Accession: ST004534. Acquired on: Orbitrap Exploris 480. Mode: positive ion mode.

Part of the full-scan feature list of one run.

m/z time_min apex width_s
734.021 1.43 7.1e4 6
747.608 1.45 1.9e5 9
725.643 1.45 1.9e5 9
746.196 1.45 1.8e5 9
724.643 1.45 1.8e5 9
706.590 1.45 1.6e5 9
710.448 1.45 1.5e5 6
720.503 1.45 1.4e5 9
749.294 1.45 1.2e5 9
736.991 1.45 1.0e5 9
727.402 1.45 1.0e5 9
712.007 1.45 9.0e4 7
731.456 1.45 8.1e4 9
727.512 1.45 7.8e4 9
718.421 1.45 7.1e4 9
718.293 1.45 6.5e4 9
713.422 1.46 1.1e5 9
715.656 1.46 1.1e5 9
729.525 1.46 1.1e5 9
715.356 1.46 1.0e5 9
709.943 1.46 9.9e4 9
712.923 1.46 6.5e4 8
700.217 1.46 5.5e4 8
715.545 1.47 2.0e5 9
734.526 1.47 1.4e5 9
720.639 1.47 1.4e5 9
744.549 1.47 1.4e5 9
715.048 1.47 1.3e5 9
716.325 1.47 1.3e5 9
700.657 1.47 1.2e5 9
718.531 1.47 1.1e5 9
701.951 1.47 1.0e5 9
718.376 1.47 1.0e5 9
704.044 1.47 7.7e4 9
719.692 1.47 7.4e4 7
748.858 1.47 7.1e4 9
730.418 1.47 6.5e4 6
718.254 1.48 1.8e5 9
743.997 1.48 1.8e5 9
736.574 1.48 1.5e5 9
724.525 1.48 1.4e5 5
712.541 1.48 1.1e5 9
743.918 1.48 1.0e5 9
738.905 1.48 1.0e5 9
700.520 1.48 8.6e4 9
702.496 1.48 8.5e4 9
735.822 1.48 8.1e4 9
721.686 1.48 7.4e4 9
704.691 1.48 7.3e4 4
748.033 1.48 6.5e4 7
738.958 1.48 5.9e4 4
744.913 1.49 1.9e5 9
744.684 1.49 1.5e5 9
728.516 1.49 1.5e5 9
706.572 1.49 1.2e5 9
718.670 1.49 1.2e5 9
729.560 1.49 1.2e5 9
748.113 1.49 1.0e5 9
730.669 1.49 9.7e4 9
727.622 1.49 8.3e4 9
718.816 1.49 8.2e4 9
733.596 1.49 8.1e4 7
730.636 1.49 7.9e4 5
729.460 1.49 7.9e4 9
715.830 1.49 7.9e4 9
714.677 1.49 7.6e4 8
741.715 1.49 6.9e4 8
710.688 1.49 6.9e4 9
704.658 1.49 6.5e4 4
723.261 1.49 5.5e4 8
740.919 1.50 1.7e5 9
746.501 1.50 1.6e5 6
731.962 1.50 1.3e5 9
704.889 1.50 1.3e5 9
713.682 1.50 1.0e5 9
735.394 1.50 9.4e4 9
712.681 1.50 9.3e4 9
710.594 1.50 6.6e4 4
702.049 1.50 6.5e4 5
743.397 1.50 6.2e4 8
726.022 1.52 1.7e5 9
710.477 1.52 1.7e5 9
702.636 1.52 1.6e5 9
744.494 1.52 1.4e5 7
730.568 1.52 1.3e5 9
737.030 1.52 1.2e5 9
738.449 1.52 1.1e5 9
741.430 1.52 7.5e4 4
724.715 1.52 6.3e4 9
825.517 1.72 1.5e5 6
833.694 1.72 1.4e5 8
843.483 1.72 1.3e5 9
832.493 1.73 1.8e5 9
819.398 1.74 2.0e5 9
810.488 1.74 1.7e5 9
838.628 1.74 1.3e5 4
800.750 1.74 1.2e5 4
823.923 1.74 1.1e5 7
838.041 1.75 1.9e5 9
820.917 1.75 1.7e5 9
842.984 1.75 1.6e5 9
830.117 1.75 1.6e5 8
824.919 1.75 1.5e5 9
816.974 1.75 1.4e5 9
815.895 1.75 1.4e5 9
841.890 1.75 1.3e5 8
828.561 1.77 1.8e5 9
829.521 1.77 1.7e5 9
839.569 1.77 1.7e5 9
814.895 1.77 1.1e5 5
837.569 1.78 1.7e5 7
844.633 1.78 1.4e5 6
805.948 1.79 1.5e5 9
803.600 1.79 1.4e5 9
801.105 1.79 1.3e5 9
828.860 1.79 1.3e5 4
836.883 1.79 1.2e5 6
802.936 1.80 2.0e5 9
825.637 1.80 1.7e5 6
844.068 1.80 1.7e5 9
802.497 1.80 1.7e5 9
806.875 1.80 1.6e5 9
832.360 1.80 1.5e5 6
815.135 1.80 8.7e4 4
847.555 1.81 1.7e5 9
825.091 1.81 1.5e5 7
805.497 1.81 1.4e5 9
817.461 1.81 1.1e5 4
836.965 1.81 1.1e5 6
823.043 1.83 1.6e5 9
826.015 1.83 1.5e5 9
843.251 1.83 1.5e5 9
823.091 1.83 1.5e5 9
848.630 1.83 1.4e5 4
810.318 1.83 1.3e5 4
821.912 1.83 1.1e5 9
826.311 1.84 1.9e5 9
826.931 1.84 1.9e5 9
849.377 1.85 1.8e5 9
848.993 1.85 1.7e5 9
804.028 1.85 1.6e5 9
807.463 1.85 1.4e5 9
864.673 1.91 1.2e5 3
865.617 1.94 1.9e5 5
864.311 1.96 1.8e5 9
862.228 1.97 1.7e5 9
858.640 1.98 1.9e5 9
852.490 1.99 1.3e5 6
867.617 2.00 2.0e5 6
870.975 2.00 1.9e5 9
867.597 2.00 1.4e5 4
856.254 2.02 1.5e5 5
904.274 2.05 1.3e5 4
915.430 2.05 8.1e4 9
931.639 2.09 7.1e4 7
900.912 2.09 6.7e4 6
932.555 2.10 1.2e5 9
925.333 2.10 1.0e5 9
906.547 2.10 1.0e5 7
905.566 2.10 9.9e4 9
945.521 2.10 7.1e4 6
948.600 2.10 7.0e4 6
914.215 2.10 6.9e4 9
933.930 2.10 6.4e4 6
934.449 2.10 6.1e4 3
910.121 2.10 5.4e4 4
942.318 2.11 8.1e4 6
914.363 2.11 7.0e4 6
901.898 2.11 5.6e4 6
943.962 2.12 5.2e4 4
918.905 2.13 6.8e4 5
944.014 2.13 6.4e4 4
923.485 2.13 5.6e4 8
925.559 2.13 4.8e4 5
908.938 2.15 7.1e4 6
945.278 2.15 7.0e4 6
945.026 2.16 1.2e5 9
917.607 2.16 8.3e4 4
928.996 2.16 8.2e4 9
921.607 2.16 8.1e4 9
919.028 2.16 6.3e4 6
934.397 2.16 6.1e4 4
916.776 2.17 1.0e5 5
904.008 2.17 6.6e4 9
949.370 2.18 7.2e4 9
974.701 2.23 8.0e4 9
991.566 2.23 5.3e4 8
981.949 2.23 4.9e4 4
984.186 2.23 4.9e4 9
987.787 2.23 4.4e4 3
997.689 2.24 1.8e5 9
978.556 2.24 1.0e5 9
971.349 2.24 7.5e4 9
969.180 2.24 4.3e4 9
998.526 2.24 2.8e4 7
975.155 2.25 6.9e4 4
959.189 2.25 4.4e4 5
951.376 2.25 4.2e4 5
954.139 2.25 3.7e4 8
968.148 2.25 3.0e4 9
